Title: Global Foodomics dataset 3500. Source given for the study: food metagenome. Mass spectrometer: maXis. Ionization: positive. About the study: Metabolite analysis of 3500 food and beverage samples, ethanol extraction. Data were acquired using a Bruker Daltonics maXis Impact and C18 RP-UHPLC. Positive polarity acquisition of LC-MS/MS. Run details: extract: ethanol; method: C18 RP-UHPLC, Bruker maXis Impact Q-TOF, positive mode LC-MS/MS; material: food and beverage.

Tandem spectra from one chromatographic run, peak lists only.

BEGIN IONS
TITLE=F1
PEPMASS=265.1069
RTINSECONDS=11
220.9839 29
219.9857 22
218.9851 100
200.9750 47
190.9897 40
182.9649 62
172.9796 20
162.9963 24
154.9694 21
138.9741 23
END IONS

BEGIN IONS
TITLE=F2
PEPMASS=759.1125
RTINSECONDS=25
623.0332 14
622.0298 100
138.0920 6
120.0822 40
END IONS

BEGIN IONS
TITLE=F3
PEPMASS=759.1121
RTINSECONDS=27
623.0299 14
622.0287 100
540.0108 3
138.0933 7
121.0858 4
120.0822 47
END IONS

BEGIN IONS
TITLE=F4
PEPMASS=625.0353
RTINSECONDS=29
623.0314 20
622.0284 100
558.0174 4
540.0063 12
477.9899 5
END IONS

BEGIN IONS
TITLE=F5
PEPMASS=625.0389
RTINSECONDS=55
623.0319 19
622.0287 100
558.0170 4
540.0067 12
477.9907 5
END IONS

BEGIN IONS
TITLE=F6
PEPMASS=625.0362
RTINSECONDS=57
623.0315 19
622.0291 100
558.0181 4
540.0071 12
477.9905 5
END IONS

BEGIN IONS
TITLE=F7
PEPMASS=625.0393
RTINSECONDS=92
623.0316 19
622.0288 100
558.0174 4
540.0068 12
477.9907 5
END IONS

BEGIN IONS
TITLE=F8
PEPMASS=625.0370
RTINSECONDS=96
623.0320 19
622.0288 100
558.0167 4
540.0066 12
477.9904 5
END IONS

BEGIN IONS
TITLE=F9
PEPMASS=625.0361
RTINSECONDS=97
623.0321 19
622.0294 100
558.0164 4
540.0071 11
477.9909 4
END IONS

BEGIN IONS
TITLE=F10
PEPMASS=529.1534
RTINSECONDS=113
529.1541 100
527.1360 13
471.1465 5
163.0419 3
END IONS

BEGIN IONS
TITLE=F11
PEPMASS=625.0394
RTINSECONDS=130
623.0317 19
622.0286 100
558.0174 4
540.0067 13
477.9907 5
475.9950 3
END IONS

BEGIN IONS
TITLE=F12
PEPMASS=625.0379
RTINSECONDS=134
623.0319 18
622.0289 100
558.0181 4
540.0070 12
477.9912 5
END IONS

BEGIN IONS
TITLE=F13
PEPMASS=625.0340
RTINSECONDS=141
623.0317 18
622.0286 100
558.0179 4
540.0067 11
477.9899 5
END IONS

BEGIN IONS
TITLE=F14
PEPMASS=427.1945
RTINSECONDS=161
427.1953 100
425.1770 8
END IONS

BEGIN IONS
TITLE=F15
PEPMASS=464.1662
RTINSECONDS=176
308.0847 4
307.0866 6
269.1143 5
181.0514 5
164.0442 18
163.0409 100
145.0291 16
140.0721 4
123.0434 4
122.0744 11
END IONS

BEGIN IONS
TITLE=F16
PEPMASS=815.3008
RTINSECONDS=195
815.3005 4
433.1436 4
429.2076 4
429.1375 3
428.1314 18
427.1294 100
411.1635 9
367.1083 15
END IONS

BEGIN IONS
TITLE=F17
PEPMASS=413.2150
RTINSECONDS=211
413.2152 100
411.2014 34
411.1645 7
371.1668 7
164.0462 5
163.0392 19
147.0457 9
140.0703 6
109.0299 6
END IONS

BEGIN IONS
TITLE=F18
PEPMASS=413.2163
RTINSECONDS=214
413.2154 100
411.2011 35
283.1154 5
251.1616 8
216.9829 6
197.0096 6
163.0376 9
91.0545 13
END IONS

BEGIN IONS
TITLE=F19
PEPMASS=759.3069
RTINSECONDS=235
512.2657 5
511.2532 23
393.1122 6
350.2072 30
349.2032 100
332.1935 10
331.1924 33
217.0865 4
209.0811 4
163.0384 7
END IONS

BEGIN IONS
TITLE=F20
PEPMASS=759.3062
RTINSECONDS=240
579.1071 6
383.0770 4
350.2042 21
349.2031 100
332.1962 7
331.1931 27
313.1813 5
163.0399 7
145.0551 3
127.0404 6
END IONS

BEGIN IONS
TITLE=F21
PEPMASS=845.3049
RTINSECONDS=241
603.2029 6
545.1944 4
351.2114 5
350.2052 26
349.2032 100
332.1989 5
331.1929 26
273.0622 5
269.1396 4
163.0411 6
END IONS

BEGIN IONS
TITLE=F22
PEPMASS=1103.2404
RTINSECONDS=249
384.0783 21
383.0753 100
221.0428 6
185.0230 9
164.0438 3
163.0406 12
END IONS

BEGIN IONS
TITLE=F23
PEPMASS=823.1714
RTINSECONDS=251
465.0960 4
464.0923 27
463.0880 100
288.0604 7
287.0566 44
END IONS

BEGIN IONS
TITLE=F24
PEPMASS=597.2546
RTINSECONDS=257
350.2072 22
349.2025 99
332.1958 21
331.1920 100
313.1796 3
303.1609 11
191.0724 5
177.0566 9
165.0559 5
END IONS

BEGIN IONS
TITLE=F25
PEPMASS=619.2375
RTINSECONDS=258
558.0172 35
541.0094 8
540.0064 100
477.9908 38
475.9950 21
455.9897 17
415.9750 13
413.9785 14
393.9715 23
331.9567 12
END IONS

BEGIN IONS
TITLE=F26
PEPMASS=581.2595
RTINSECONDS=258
333.2071 32
331.1910 13
323.1439 12
315.1965 73
297.1864 13
221.1225 29
203.1103 17
178.0609 12
177.0565 100
145.0306 12
END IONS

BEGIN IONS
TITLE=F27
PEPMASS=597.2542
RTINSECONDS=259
350.2065 26
349.2023 100
332.1960 16
331.1909 98
303.1627 9
191.0723 21
181.0517 7
179.0731 21
177.0544 11
167.0731 9
END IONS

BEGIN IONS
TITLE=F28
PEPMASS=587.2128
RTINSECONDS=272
587.2120 100
558.0158 16
475.9980 6
379.0357 26
362.0289 12
361.0200 28
343.0170 11
326.0072 9
325.0028 15
287.0587 9
END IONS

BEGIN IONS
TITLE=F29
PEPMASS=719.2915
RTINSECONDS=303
688.2687 20
687.2689 42
564.2004 19
461.1958 19
460.1910 32
371.1641 31
340.1388 22
339.1362 100
338.1289 28
337.1219 47
END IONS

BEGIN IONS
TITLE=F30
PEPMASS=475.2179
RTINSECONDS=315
271.1178 7
268.0741 9
197.0794 18
164.0454 16
163.0404 100
145.0311 15
137.0977 7
137.0570 11
135.0442 13
123.0431 20
END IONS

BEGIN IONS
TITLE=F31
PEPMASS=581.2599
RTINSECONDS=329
335.2171 4
334.2128 23
333.2077 100
317.2024 4
316.2006 18
315.1976 77
287.1665 7
237.1102 3
193.0863 5
165.0557 5
END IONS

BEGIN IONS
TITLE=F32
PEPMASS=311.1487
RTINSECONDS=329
300.0638 22
299.0576 6
282.0537 80
254.0582 100
226.0640 13
136.0173 12
123.0818 7
123.0443 8
119.0499 6
108.0221 5
END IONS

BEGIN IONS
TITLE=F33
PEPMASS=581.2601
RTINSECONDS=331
337.1618 14
334.2106 30
333.2070 68
316.2008 24
315.1963 100
267.1222 26
237.1139 16
209.0806 19
193.0840 15
179.1045 13
END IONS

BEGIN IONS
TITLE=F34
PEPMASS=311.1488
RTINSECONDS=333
300.0649 100
272.0702 22
257.0470 4
186.0165 3
168.0074 24
133.0668 4
END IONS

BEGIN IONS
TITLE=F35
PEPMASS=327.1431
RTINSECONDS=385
314.0793 50
313.0764 10
297.0758 8
296.0720 89
271.0588 7
268.0753 100
259.0972 8
240.0827 10
215.1091 12
108.0228 8
END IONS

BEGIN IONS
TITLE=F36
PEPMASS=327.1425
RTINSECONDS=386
314.0822 37
313.0769 23
297.0740 13
296.0686 99
269.0802 16
268.0745 100
259.0970 13
240.0777 21
215.1079 18
123.0816 24
END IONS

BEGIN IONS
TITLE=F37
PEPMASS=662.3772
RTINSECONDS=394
332.1958 19
331.1925 86
313.1823 4
303.1977 16
289.1456 5
286.1908 20
285.1872 100
267.1767 17
243.1403 7
215.1090 6
END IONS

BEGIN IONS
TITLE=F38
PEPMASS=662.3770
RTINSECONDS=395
332.1958 17
331.1924 81
313.1819 4
303.1974 16
289.1454 5
286.1906 21
285.1870 100
267.1766 19
243.1401 8
215.1088 7
END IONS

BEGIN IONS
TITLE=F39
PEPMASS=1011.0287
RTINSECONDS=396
683.3547 7
492.2539 3
371.1848 13
354.1778 18
353.1743 100
END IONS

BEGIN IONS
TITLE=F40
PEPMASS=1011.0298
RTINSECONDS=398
683.3550 8
371.1852 13
354.1778 19
353.1745 100
END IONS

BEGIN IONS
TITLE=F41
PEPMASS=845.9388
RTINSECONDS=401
515.7582 34
515.2540 47
492.7567 45
492.2551 60
469.7533 49
469.2506 87
447.2560 29
446.7493 32
446.2491 52
285.1871 100
END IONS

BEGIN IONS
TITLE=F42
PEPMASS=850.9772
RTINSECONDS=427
703.3520 47
675.3557 21
518.7803 28
518.2793 37
495.7780 36
495.2769 57
472.7768 27
472.2750 44
287.2025 100
205.1239 25
END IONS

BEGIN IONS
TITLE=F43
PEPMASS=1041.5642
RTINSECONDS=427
710.3705 4
709.3691 11
378.1755 23
377.1718 100
END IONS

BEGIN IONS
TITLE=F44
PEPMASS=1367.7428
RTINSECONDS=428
1037.5531 11
1036.5486 32
1035.5490 45
722.3671 8
721.3617 19
705.3582 12
704.3552 49
703.3507 100
675.3560 5
371.1616 5
END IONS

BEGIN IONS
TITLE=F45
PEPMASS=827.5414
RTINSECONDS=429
513.3575 5
497.3504 5
496.3488 30
495.3455 81
493.3329 4
451.3543 8
373.2000 4
356.1942 20
355.1895 100
309.1836 5
END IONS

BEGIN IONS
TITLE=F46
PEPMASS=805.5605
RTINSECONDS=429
437.3427 18
410.3539 7
409.3460 27
288.2059 24
287.2023 100
245.1550 13
205.1610 11
205.1252 10
203.1812 10
191.1092 8
END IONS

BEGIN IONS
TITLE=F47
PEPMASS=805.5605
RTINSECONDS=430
437.3422 12
410.3520 6
409.3474 14
288.2065 21
287.2028 100
245.1559 13
205.1608 12
205.1248 10
203.1816 9
191.1080 9
END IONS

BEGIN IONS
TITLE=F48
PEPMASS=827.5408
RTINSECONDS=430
513.3577 4
497.3542 6
496.3502 29
495.3458 83
493.3286 4
373.2024 4
356.1934 24
355.1903 100
353.1722 4
309.1832 4
END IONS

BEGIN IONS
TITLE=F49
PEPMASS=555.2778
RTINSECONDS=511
489.3737 25
295.1175 21
259.2082 23
253.1050 19
237.1109 26
231.1770 85
209.0814 22
204.1836 25
203.1811 100
123.0434 34
END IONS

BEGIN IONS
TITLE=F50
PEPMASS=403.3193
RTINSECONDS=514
403.3198 100
197.0782 7
183.0646 8
171.1393 28
137.0580 9
123.0824 11
123.0436 28
113.0619 9
109.0665 12
97.0680 6
END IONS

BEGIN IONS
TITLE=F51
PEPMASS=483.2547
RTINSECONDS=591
295.1529 44
283.1143 41
237.1124 82
209.0794 75
197.0804 49
195.1002 53
181.0862 71
179.0686 40
137.0597 75
123.0439 100
END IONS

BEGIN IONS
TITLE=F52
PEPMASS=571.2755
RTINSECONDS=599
311.1477 33
251.1273 31
237.1126 56
209.0804 58
197.0820 43
195.1015 35
181.0855 40
179.0699 38
137.0596 46
123.0436 100
END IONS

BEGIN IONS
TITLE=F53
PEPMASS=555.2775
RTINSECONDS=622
295.1533 59
295.1181 48
237.1114 87
209.0806 69
195.1018 70
193.0863 73
181.0858 78
179.0698 53
137.0591 58
123.0437 100
END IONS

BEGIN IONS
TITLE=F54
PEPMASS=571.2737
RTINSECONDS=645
311.1478 40
309.1341 34
253.1079 37
237.1119 48
209.0808 60
197.0811 42
193.0854 57
179.0692 39
137.0593 55
123.0434 100
END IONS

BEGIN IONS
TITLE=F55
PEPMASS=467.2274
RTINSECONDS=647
465.2665 100
251.1272 21
223.0941 22
211.1115 26
210.1046 50
209.0797 25
193.0869 23
181.0872 25
123.0816 22
123.0433 54
END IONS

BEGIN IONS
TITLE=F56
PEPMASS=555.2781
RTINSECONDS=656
295.1522 47
251.1278 42
237.1105 54
209.0805 47
195.1018 59
181.0851 37
179.0700 45
137.0592 35
123.0846 43
123.0432 100
END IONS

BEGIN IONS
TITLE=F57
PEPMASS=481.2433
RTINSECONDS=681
479.2818 100
254.1550 19
237.1124 33
225.1269 20
224.1194 43
209.0825 26
181.0852 27
179.0698 25
123.0812 26
123.0435 29
END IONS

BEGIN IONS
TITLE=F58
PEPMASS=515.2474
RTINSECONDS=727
251.1275 28
237.1111 53
223.0969 30
209.0805 69
197.0800 59
195.0999 35
181.0847 57
179.0702 29
137.0597 54
123.0430 100
END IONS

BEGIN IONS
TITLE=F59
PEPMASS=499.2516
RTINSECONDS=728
311.1481 33
295.1529 41
237.1118 54
209.0792 46
197.0818 38
195.1038 43
181.0852 54
179.0690 35
137.0595 36
123.0432 100
END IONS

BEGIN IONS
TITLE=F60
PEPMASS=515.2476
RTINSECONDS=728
293.1378 33
267.1201 31
251.1278 39
237.1116 74
209.0794 41
197.0814 63
193.0849 42
181.0854 51
137.0587 73
123.0429 100
END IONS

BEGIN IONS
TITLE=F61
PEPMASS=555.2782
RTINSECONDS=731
307.1543 43
295.1534 69
251.1263 50
237.1116 79
197.0794 55
195.1005 44
193.0852 49
181.0851 63
137.0582 49
123.0439 100
END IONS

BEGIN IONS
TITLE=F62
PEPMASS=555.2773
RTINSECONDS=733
311.1500 40
295.1526 45
295.1168 38
237.1120 70
223.0961 38
209.0813 34
197.0803 36
181.0848 35
137.0590 45
123.0438 100
END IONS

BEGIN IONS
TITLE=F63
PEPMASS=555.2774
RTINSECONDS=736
295.1544 44
253.1063 42
237.1108 69
209.0817 41
197.0806 41
193.0856 42
181.0855 59
179.0694 42
137.0599 44
123.0436 100
END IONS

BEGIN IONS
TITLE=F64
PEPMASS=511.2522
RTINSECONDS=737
509.2669 43
267.1214 62
237.1111 61
223.0952 50
209.0800 89
195.1004 48
193.0853 43
179.0693 49
137.0589 46
123.0433 100
END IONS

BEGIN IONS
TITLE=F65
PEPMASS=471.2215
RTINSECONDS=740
267.1213 33
251.1285 34
237.1110 43
223.0970 33
209.0793 100
197.0815 39
193.0857 34
181.0858 51
137.0588 45
123.0435 94
END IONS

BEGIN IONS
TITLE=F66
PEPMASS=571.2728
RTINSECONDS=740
323.1474 39
311.1486 46
295.1547 47
267.1212 40
237.1120 75
209.0814 44
197.0801 76
195.1023 47
181.0855 44
123.0431 100
END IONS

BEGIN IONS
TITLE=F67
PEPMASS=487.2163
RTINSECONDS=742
283.1186 29
267.1202 20
223.0969 30
209.0803 100
197.0807 40
193.0849 21
181.0831 26
179.0707 22
137.0589 35
123.0432 53
END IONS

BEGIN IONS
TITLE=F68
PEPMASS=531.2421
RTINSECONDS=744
271.1166 35
253.1066 44
237.1112 45
209.0805 53
197.0806 76
193.0847 47
181.0855 54
179.0703 36
137.0598 65
123.0434 100
END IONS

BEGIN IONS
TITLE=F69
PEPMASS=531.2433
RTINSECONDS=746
529.4279 39
255.1228 44
237.1124 49
211.0966 47
209.0820 50
197.0828 81
193.0863 42
181.0859 50
137.0599 85
123.0430 100
END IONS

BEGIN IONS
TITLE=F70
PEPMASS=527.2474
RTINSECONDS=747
295.1526 47
283.1145 42
267.1203 44
237.1120 50
209.0802 100
197.0813 48
195.0995 44
193.0863 39
181.0853 53
123.0432 95
END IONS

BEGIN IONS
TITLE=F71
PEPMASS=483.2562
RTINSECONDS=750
481.2466 51
295.1521 63
267.1240 48
237.1140 87
223.0959 65
209.0799 68
195.1011 47
181.0851 55
179.0702 49
123.0433 100
END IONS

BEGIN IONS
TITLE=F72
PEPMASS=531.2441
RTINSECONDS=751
283.1180 30
271.1180 27
267.1230 27
237.1107 44
209.0802 48
197.0805 76
193.0849 37
181.0858 32
137.0592 52
123.0437 100
END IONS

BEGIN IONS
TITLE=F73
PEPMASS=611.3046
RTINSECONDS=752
609.3378 51
323.1473 72
311.1481 43
295.1539 62
237.1121 77
209.0792 49
197.0804 44
181.0857 52
137.0591 45
123.0436 100
END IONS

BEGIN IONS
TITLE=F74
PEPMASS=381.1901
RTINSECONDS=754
381.1861 65
379.1761 63
321.1322 55
237.1126 62
223.0959 41
209.0800 100
193.0846 58
179.0687 50
123.0433 66
121.0645 48
END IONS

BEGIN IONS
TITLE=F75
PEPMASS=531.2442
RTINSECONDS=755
529.2638 29
267.1229 41
237.1118 31
223.0967 30
209.0805 50
197.0811 63
195.0997 30
181.0856 38
137.0593 54
123.0429 100
END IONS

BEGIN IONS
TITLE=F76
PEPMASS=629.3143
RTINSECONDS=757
329.1590 70
325.1636 59
323.1495 77
311.1492 70
237.1125 73
209.0795 71
197.0800 74
181.0851 84
137.0598 68
123.0426 100
END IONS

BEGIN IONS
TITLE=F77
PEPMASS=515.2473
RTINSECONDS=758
267.1217 33
237.1113 45
223.0968 41
209.0802 50
197.0808 62
195.0997 41
193.0865 35
181.0861 61
137.0600 53
123.0432 100
END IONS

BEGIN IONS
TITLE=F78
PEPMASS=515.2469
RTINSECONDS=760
283.1165 29
237.1120 63
223.0961 27
209.0800 45
197.0802 49
195.1016 43
193.0841 30
181.0864 54
137.0601 40
123.0432 100
END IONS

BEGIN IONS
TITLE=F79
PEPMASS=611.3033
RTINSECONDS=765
609.3316 56
323.1488 69
251.1286 52
237.1117 69
223.0956 52
209.0799 79
197.0802 52
181.0860 49
137.0588 55
123.0427 100
END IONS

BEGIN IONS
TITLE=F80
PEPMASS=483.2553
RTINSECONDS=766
295.1547 47
251.1267 32
237.1125 91
223.0953 42
209.0795 77
195.1008 39
181.0867 66
179.0679 37
177.0912 32
123.0436 100
END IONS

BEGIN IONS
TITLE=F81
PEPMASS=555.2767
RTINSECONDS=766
311.1471 42
295.1512 42
293.1378 34
237.1112 61
209.0811 44
197.0794 49
195.1016 40
179.0699 35
137.0596 42
123.0439 100
END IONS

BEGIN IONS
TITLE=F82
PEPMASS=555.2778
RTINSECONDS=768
311.1477 26
251.1277 42
237.1109 49
209.0809 32
197.0786 36
195.1013 37
193.0856 42
181.0863 46
137.0588 46
123.0430 100
END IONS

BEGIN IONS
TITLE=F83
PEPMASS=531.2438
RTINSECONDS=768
271.1179 38
267.1230 28
237.1134 33
209.0796 50
197.0793 100
195.1025 30
181.0854 56
179.0711 30
137.0587 60
123.0437 83
END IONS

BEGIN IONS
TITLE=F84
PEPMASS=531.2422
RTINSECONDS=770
255.1227 36
237.1103 52
211.0955 35
209.0823 63
197.0806 93
193.0857 41
181.0857 60
179.0694 42
137.0584 85
123.0433 100
END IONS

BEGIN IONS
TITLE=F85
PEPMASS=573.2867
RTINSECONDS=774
329.1584 38
311.1481 36
295.1531 40
237.1096 55
209.0799 53
197.0798 80
195.1012 41
181.0856 46
137.0587 55
123.0436 100
END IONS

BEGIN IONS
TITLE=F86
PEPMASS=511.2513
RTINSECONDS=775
267.1220 66
265.1075 41
251.1268 53
237.1120 90
223.0960 41
209.0803 87
193.0848 43
181.0853 52
137.0591 38
123.0429 100
END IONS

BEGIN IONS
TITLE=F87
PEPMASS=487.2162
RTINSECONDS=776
267.1237 24
255.1223 25
237.1139 26
223.0949 30
209.0805 100
197.0800 53
193.0848 23
181.0857 33
137.0590 35
123.0435 72
END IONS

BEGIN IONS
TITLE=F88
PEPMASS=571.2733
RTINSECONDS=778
325.1615 42
311.1474 43
237.1120 75
209.0805 62
197.0796 61
195.1029 42
181.0861 50
179.0694 42
137.0594 63
123.0436 100
END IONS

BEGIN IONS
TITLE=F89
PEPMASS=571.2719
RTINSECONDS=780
311.1474 40
295.1514 40
255.1211 37
237.1116 60
209.0818 54
197.0802 62
195.1004 40
193.0855 38
181.0842 49
123.0426 100
END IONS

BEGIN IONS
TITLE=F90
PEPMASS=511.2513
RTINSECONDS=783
509.2608 48
295.1545 30
267.1227 43
237.1118 69
209.0806 40
195.1025 32
193.0862 37
181.0853 46
137.0577 40
123.0433 100
END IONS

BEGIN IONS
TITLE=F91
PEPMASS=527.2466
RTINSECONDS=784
267.1215 45
237.1125 48
223.0949 54
209.0806 99
207.1024 32
197.0797 45
193.0847 50
181.0856 52
137.0588 39
123.0438 100
END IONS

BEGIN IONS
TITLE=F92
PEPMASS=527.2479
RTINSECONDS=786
279.1220 37
267.1207 55
237.1117 55
223.0970 59
209.0803 100
195.0985 37
193.0855 35
181.0864 37
137.0584 46
123.0432 77
END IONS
